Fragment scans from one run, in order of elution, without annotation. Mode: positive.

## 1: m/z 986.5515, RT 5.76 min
133.0854 <13>
184.0719 <12>
225.1229 <18>
981.6277 <18>
982.5919 <14>
983.6049 <11>
984.4399 <11>
986.5511 <100>

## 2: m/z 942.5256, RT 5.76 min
105.0697 <4>
131.0890 <4>
184.0744 <6>
196.0779 <5>
374.2211 <4>
496.3680 <3>
515.2403 <3>
938.5674 <12>
939.5733 <4>
940.4636 <3>
942.5241 <100>

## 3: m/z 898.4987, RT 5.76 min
166.0823 <8>
184.0722 <11>
199.0902 <7>
287.1457 <6>
331.1745 <8>
894.5433 <13>
895.5466 <7>
896.4860 <9>
896.5684 <6>
898.4970 <100>

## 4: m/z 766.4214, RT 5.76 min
171.0605 <10>
184.0720 <15>
225.1329 <10>
313.2757 <11>
361.2323 <11>
380.3128 <8>
419.2216 <8>
419.2694 <7>
439.3779 <7>
762.4753 <15>
762.5307 <9>
763.4834 <11>
766.4194 <100>

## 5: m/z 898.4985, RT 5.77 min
133.0886 <4>
184.0727 <14>
185.0736 <3>
227.1356 <5>
255.1201 <3>
496.3537 <4>
549.2437 <5>
761.2867 <3>
894.5479 <5>
895.5557 <7>
896.1357 <4>
896.5502 <3>
898.4977 <100>

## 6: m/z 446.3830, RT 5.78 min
103.0575 <6>
105.0689 <25>
121.0645 <5>
127.0389 <5>
133.0931 <9>
144.1033 <6>
147.0818 <9>
165.0885 <9>
184.0721 <7>
209.1179 <5>
233.1871 <11>
315.1805 <35>
316.1577 <8>
316.1831 <13>
337.1605 <7>
427.3037 <26>
429.3093 <10>
444.3278 <16>
446.3828 <100>

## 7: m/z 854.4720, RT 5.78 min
184.0726 <8>
209.1333 <4>
246.1051 <5>
259.1174 <6>
287.1454 <4>
380.3160 <10>
381.3102 <4>
439.3925 <6>
850.5093 <7>
851.5182 <10>
854.4750 <100>

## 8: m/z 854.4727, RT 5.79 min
116.0670 <4>
184.0741 <18>
185.0761 <5>
225.1279 <6>
226.1262 <5>
380.3126 <9>
440.3944 <4>
516.2661 <4>
530.3634 <4>
833.4793 <4>
850.5253 <8>
851.5435 <12>
852.5914 <4>
854.4744 <100>

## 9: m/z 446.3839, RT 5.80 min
105.0694 <25>
121.0669 <14>
133.0899 <14>
147.0806 <9>
156.0792 <13>
165.0901 <10>
169.0846 <6>
177.1127 <7>
184.0741 <11>
199.0965 <8>
215.0892 <7>
315.1796 <56>
316.1859 <13>
337.1611 <9>
427.3050 <41>
428.3047 <20>
429.3109 <8>
444.3297 <16>
446.3839 <100>

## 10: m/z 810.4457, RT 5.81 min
170.0899 <10>
184.0696 <13>
199.0956 <7>
216.1060 <5>
311.2639 <7>
380.3143 <7>
439.3901 <7>
463.2427 <7>
748.3699 <5>
806.5004 <5>
807.3161 <6>
807.4738 <11>
807.6004 <8>
808.5502 <5>
810.4482 <100>

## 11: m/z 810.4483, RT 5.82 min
170.0941 <3>
184.0721 <7>
200.1038 <3>
227.1378 <4>
243.1161 <7>
287.1483 <4>
313.2721 <5>
347.1704 <4>
380.3107 <7>
381.3157 <4>
435.2209 <4>
439.3876 <5>
479.2357 <7>
806.4855 <4>
806.5920 <5>
807.4911 <4>
807.6164 <6>
808.3126 <7>
808.5195 <4>
808.6151 <6>
810.4478 <100>

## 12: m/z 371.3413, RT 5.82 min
95.0852 <5>
99.0908 <19>
371.3401 <100>

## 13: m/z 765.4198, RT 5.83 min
148.0819 <7>
184.0758 <14>
391.1967 <6>
523.4647 <7>
761.4750 <19>
762.4838 <5>
763.5202 <8>
765.4149 <100>

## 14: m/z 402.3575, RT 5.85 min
105.0712 <26>
121.0646 <18>
184.0738 <15>
252.1412 <14>
271.1523 <100>
272.1546 <25>
283.2614 <47>
284.2670 <16>
297.2968 <21>
383.2775 <11>
400.2985 <11>
400.3534 <18>
402.3554 <55>

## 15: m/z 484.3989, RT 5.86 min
95.0848 <3>
104.1077 <7>
105.0697 <7>
109.1023 <4>
116.0699 <2>
125.0015 <2>
129.0741 <2>
144.1014 <4>
151.1514 <2>
162.1151 <4>
184.0727 <8>
233.1894 <2>
236.1476 <4>
239.1265 <2>
310.3058 <2>
313.2744 <2>
347.1773 <3>
471.3336 <4>
482.2503 <3>
482.3613 <11>
484.3991 <100>

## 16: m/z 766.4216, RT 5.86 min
105.0724 <4>
155.0647 <6>
184.0740 <7>
184.1304 <3>
185.0745 <5>
188.0535 <4>
199.0926 <6>
227.1346 <3>
240.1369 <3>
243.1187 <5>
260.1668 <5>
271.1460 <3>
272.1593 <3>
292.1958 <5>
313.2646 <5>
380.3107 <7>
439.3860 <3>
571.4198 <6>
738.4129 <3>
763.3978 <4>
763.5452 <3>
764.4919 <3>
766.4219 <100>

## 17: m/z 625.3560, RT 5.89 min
184.0719 <3>
291.9321 <2>
331.9514 <2>
379.2061 <3>
380.3191 <4>
393.9678 <4>
439.3878 <4>
455.9801 <3>
477.2289 <3>
502.1868 <2>
503.2183 <4>
522.2432 <2>
534.1788 <3>
540.0005 <3>
549.2451 <2>
557.1260 <3>
563.2260 <3>
564.2297 <4>
609.2366 <2>
622.0280 <19>
622.3889 <3>
622.4263 <3>
623.0310 <7>
623.2448 <16>
623.3440 <3>
623.4570 <2>
625.3562 <100>

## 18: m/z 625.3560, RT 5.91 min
161.0941 <7>
221.1385 <5>
267.9418 <6>
289.9398 <7>
332.9531 <5>
353.9610 <5>
380.3122 <7>
392.1935 <5>
393.9674 <8>
394.1843 <5>
413.9816 <7>
477.9877 <4>
491.2140 <6>
497.2753 <4>
534.1859 <5>
535.1844 <10>
540.0009 <5>
564.2159 <6>
595.2388 <4>
596.2354 <5>
622.0288 <45>
622.3915 <6>
623.0306 <12>
623.2498 <20>
623.3384 <6>
623.4447 <7>
625.3594 <100>

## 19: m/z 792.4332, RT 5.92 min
184.0698 <6>
313.2724 <5>
361.2360 <5>
459.2406 <5>
460.2442 <5>
539.2871 <4>
549.2862 <6>
550.2899 <7>
581.3077 <13>
582.3313 <5>
693.4745 <6>
789.4816 <4>
790.5190 <4>
792.4328 <100>

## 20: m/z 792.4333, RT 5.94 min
157.0950 <4>
177.1009 <3>
184.0729 <6>
313.2676 <4>
380.3129 <6>
530.3516 <4>
549.2861 <4>
549.4887 <3>
581.3095 <7>
582.3167 <4>
693.4725 <7>
694.4843 <4>
792.4345 <100>

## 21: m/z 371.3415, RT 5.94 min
99.0926 <24>
123.1137 <5>
369.3350 <5>
371.3419 <100>

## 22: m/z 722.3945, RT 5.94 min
105.0680 <7>
115.0854 <10>
127.0414 <10>
149.0946 <14>
167.0796 <7>
184.0730 <21>
294.2408 <6>
380.3069 <6>
686.3966 <11>
687.4112 <16>
701.4662 <6>
718.4396 <7>
719.2876 <7>
719.4363 <10>
720.4340 <16>
720.4727 <10>
722.3964 <100>

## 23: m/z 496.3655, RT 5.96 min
104.1071 <11>
105.0685 <5>
127.1456 <5>
166.0620 <10>
177.1142 <9>
184.0748 <18>
188.0520 <5>
189.1162 <6>
313.2697 <8>
327.2831 <6>
393.2952 <10>
409.2931 <24>
410.2919 <5>
493.3125 <10>
494.3163 <5>
494.3788 <5>
496.3647 <100>

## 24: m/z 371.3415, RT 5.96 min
99.0919 <19>
105.0690 <6>
135.1154 <12>
300.2895 <12>
371.3399 <100>

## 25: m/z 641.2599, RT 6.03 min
105.0711 <9>
123.0800 <7>
169.0932 <7>
180.1018 <7>
184.0721 <9>
212.1289 <7>
277.1543 <16>
310.2034 <7>
341.3130 <7>
380.3110 <11>
399.2840 <15>
407.2594 <7>
413.3051 <8>
439.3830 <9>
465.2267 <7>
467.2363 <10>
475.2462 <10>
479.2366 <7>
491.2053 <22>
492.2082 <8>
495.2375 <9>
501.2309 <7>
502.2373 <11>
503.2029 <10>
519.2408 <16>
521.2173 <7>
536.2454 <15>
537.2432 <15>
538.2498 <8>
539.2268 <7>
554.2495 <24>
555.2565 <16>
582.2494 <10>
639.4058 <18>
639.4841 <18>
641.2585 <100>

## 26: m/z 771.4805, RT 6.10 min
154.1224 <22>
184.0706 <13>
186.1447 <4>
188.0520 <9>
205.0820 <12>
260.1635 <8>
292.1897 <9>
380.3224 <6>
464.2383 <5>
496.2676 <10>
497.2647 <7>
555.4563 <6>
685.3762 <5>
738.4257 <14>
739.4335 <6>
740.4180 <7>
767.5326 <7>
768.4822 <5>
768.5328 <8>
769.5484 <4>
771.4851 <100>

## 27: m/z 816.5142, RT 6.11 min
184.0708 <7>
380.3125 <11>
439.3873 <12>
812.5739 <7>
813.5468 <17>
814.5546 <15>
816.5155 <100>

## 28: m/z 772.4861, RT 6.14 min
107.0892 <6>
138.0901 <4>
154.1223 <23>
184.0732 <6>
185.0749 <6>
186.1496 <6>
187.1516 <4>
188.0525 <9>
205.0820 <6>
217.1205 <4>
260.1632 <8>
292.1924 <13>
340.1473 <5>
464.2373 <5>
465.2407 <8>
496.2637 <16>
591.3583 <5>
738.4153 <12>
739.4274 <10>
768.5485 <12>
769.4578 <5>
769.5342 <4>
770.4500 <30>
772.4853 <100>

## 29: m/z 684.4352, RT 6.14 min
184.0721 <4>
185.0772 <7>
259.1016 <5>
341.3043 <11>
359.3127 <10>
360.3086 <7>
466.1830 <4>
519.1635 <10>
520.1728 <14>
521.1830 <5>
537.1807 <10>
538.1849 <8>
554.1778 <8>
555.1795 <7>
556.1756 <7>
597.3336 <7>
641.1965 <9>
659.1933 <6>
681.3880 <4>
681.4506 <7>
681.4878 <6>
682.4150 <5>
684.4355 <100>

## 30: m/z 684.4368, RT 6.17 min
116.0697 <4>
184.0750 <7>
359.3124 <8>
360.3244 <5>
493.1842 <10>
519.1642 <30>
520.1633 <19>
521.1693 <16>
522.1831 <7>
537.1781 <28>
538.1799 <10>
539.1780 <7>
540.1802 <4>
554.1748 <27>
555.1775 <10>
556.1741 <15>
557.1913 <7>
581.1897 <6>
595.1838 <11>
596.1812 <6>
597.3173 <12>
598.3348 <5>
614.1703 <8>
623.1761 <5>
624.1695 <7>
641.1852 <9>
642.1920 <8>
643.1821 <4>
644.1898 <6>
659.1971 <12>
660.2016 <17>
661.1987 <11>
681.4943 <5>
682.3575 <8>
682.3943 <4>
684.4390 <100>

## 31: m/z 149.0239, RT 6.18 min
121.0284 <17>
149.0230 <100>

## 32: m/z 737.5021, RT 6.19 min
104.1064 <2>
115.9893 <3>
117.0729 <3>
133.0913 <2>
184.0747 <7>
339.1913 <3>
380.3141 <5>
459.2305 <5>
537.1745 <2>
548.3281 <3>
563.1472 <2>
612.1832 <4>
641.1925 <2>
663.1674 <2>
733.5444 <6>
734.5523 <3>
735.5581 <2>
737.5002 <100>

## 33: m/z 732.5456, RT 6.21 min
133.0854 <13>
177.1133 <6>
184.0749 <7>
221.1371 <4>
274.1387 <3>
359.2327 <5>
380.3212 <5>
537.3980 <3>
547.3337 <15>
548.3414 <6>
549.3336 <3>
712.5256 <9>
713.5164 <6>
715.5070 <4>
728.4557 <7>
729.4691 <9>
730.5533 <3>
732.5460 <100>

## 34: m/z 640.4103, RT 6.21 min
215.1974 <4>
277.1519 <3>
301.1398 <5>
336.3307 <3>
344.2810 <4>
358.2383 <10>
359.2388 <14>
360.2403 <4>
361.2399 <3>
366.2593 <3>
413.2948 <4>
427.3519 <2>
469.3494 <4>
554.1812 <10>
554.2517 <4>
555.1809 <7>
637.4681 <5>
638.4441 <3>
640.4106 <100>

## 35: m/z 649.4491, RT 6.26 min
133.0862 <2>
184.0729 <2>
233.1711 <1>
300.2185 <1>
317.2100 <1>
327.2792 <1>
358.2335 <1>
380.3148 <1>
461.2914 <1>
481.1785 <2>
515.1613 <2>
629.4941 <1>
645.5037 <1>
646.4045 <1>
646.4954 <5>
647.4033 <1>
647.6066 <1>
649.4502 <100>

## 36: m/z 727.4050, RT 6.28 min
133.0858 <3>
184.0701 <5>
201.0760 <4>
380.3146 <7>
439.4002 <4>
481.2585 <5>
497.2603 <4>
557.2043 <3>
572.3535 <3>
712.5227 <10>
723.4426 <4>
723.5096 <5>
724.5007 <7>
725.3810 <4>
725.4630 <4>
727.4053 <100>

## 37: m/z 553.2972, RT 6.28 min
105.0699 <2>
184.0735 <4>
265.2523 <3>
311.1380 <2>
336.1617 <3>
380.3185 <6>
391.1904 <3>
465.2623 <2>
480.2455 <2>
507.2339 <2>
516.4295 <2>
525.2481 <4>
550.4108 <6>
551.2599 <8>
551.3551 <29>
553.2964 <100>

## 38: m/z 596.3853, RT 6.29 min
105.0665 <9>
133.0856 <13>
171.0613 <10>
177.1120 <8>
184.0737 <12>
221.1359 <7>
283.1688 <10>
301.1413 <6>
317.2130 <6>
319.2211 <9>
380.3146 <19>
415.2510 <65>
439.3925 <11>
509.2758 <13>
517.2201 <7>
583.4457 <9>
596.3837 <100>

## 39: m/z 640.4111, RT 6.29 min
105.0711 <7>
133.0858 <17>
152.0493 <6>
177.1104 <12>
184.0716 <8>
221.1435 <8>
287.1483 <11>
367.2461 <6>
380.3134 <27>
381.3176 <27>
459.2814 <43>
495.2000 <9>
541.1606 <9>
554.1740 <11>
554.2439 <7>
555.1781 <7>
556.1917 <42>
557.2082 <6>
581.1880 <10>
615.2123 <10>
627.4642 <10>
637.4692 <23>
638.3647 <7>
638.4184 <10>
638.4820 <9>
640.4113 <100>

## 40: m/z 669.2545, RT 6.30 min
177.1106 <4>
184.0721 <9>
336.2534 <5>
380.3157 <9>
450.2120 <4>
475.2116 <4>
487.1739 <4>
503.3033 <6>
504.2118 <7>
505.2115 <8>
509.2114 <5>
511.2386 <5>
518.1980 <4>
531.2028 <5>
533.2115 <6>
535.1863 <6>
535.2311 <5>
539.2268 <18>
550.2117 <5>
551.2356 <6>
553.2438 <17>
554.2504 <14>
555.2473 <8>
565.2106 <6>
567.2217 <33>
567.2896 <4>
568.2226 <19>
582.2458 <36>
583.2499 <13>
584.2565 <7>
609.2299 <4>
666.2214 <9>
666.4349 <4>
667.2380 <27>
667.4919 <9>
669.2557 <100>

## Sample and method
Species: Cyanobacteria
Mass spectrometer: maXis
Title: Cyanobacteria Plate 32 33 34
